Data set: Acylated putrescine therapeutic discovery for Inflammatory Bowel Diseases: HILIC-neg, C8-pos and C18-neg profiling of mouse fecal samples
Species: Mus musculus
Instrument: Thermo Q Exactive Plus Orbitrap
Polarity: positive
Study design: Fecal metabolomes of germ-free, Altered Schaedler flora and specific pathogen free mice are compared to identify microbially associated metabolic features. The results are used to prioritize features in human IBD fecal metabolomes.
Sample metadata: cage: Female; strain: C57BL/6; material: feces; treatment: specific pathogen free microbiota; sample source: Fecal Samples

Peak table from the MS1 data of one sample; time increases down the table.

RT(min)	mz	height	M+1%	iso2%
3.89	550.340	7.8e5	28	-
3.89	398.290	6.6e5	23	-
3.89	410.289	6.9e5	-	-
3.89	372.347	5.4e5	-	-
3.89	310.235	4.7e5	-	-
3.89	513.319	4.1e5	-	-
3.89	417.262	3.2e5	-	-
3.90	297.242	1.3e6	25	-
3.90	598.337	8.0e5	48	-
3.90	239.161	6.6e5	-	-
3.90	501.319	3.3e5	-	-
3.90	517.350	6.7e5	-	-
3.90	425.337	5.3e5	-	-
3.90	526.247	4.4e5	32	-
3.90	282.251	3.4e5	-	-
3.91	263.237	4.4e5	-	-
3.92	281.247	1.7e6	-	-
3.92	299.258	9.0e5	18	-
3.92	635.397	5.3e5	41	-
3.92	378.230	4.5e5	-	-
3.92	674.468	1.7e6	36	-
3.92	348.311	3.8e5	-	-
3.92	251.164	3.7e5	-	-
3.93	718.494	1.2e6	40	12
3.93	327.078	1.0e6	24	-
3.93	333.204	5.6e5	-	-
3.93	428.891	1.5e6	-	-
3.93	452.870	8.9e5	-	-
3.93	762.520	6.1e5	35	-
3.93	390.779	3.6e5	-	-
3.93	269.172	3.1e5	-	-
3.93	433.888	3.1e5	-	-
3.94	412.290	1.2e6	41	-
3.94	456.317	9.3e5	48	-
3.94	449.912	6.3e5	-	-
3.94	546.309	5.6e5	36	-
3.94	405.263	5.0e5	-	-
3.94	445.918	3.8e5	-	-
3.94	409.175	3.2e5	-	-
3.94	365.277	1.2e6	19	-
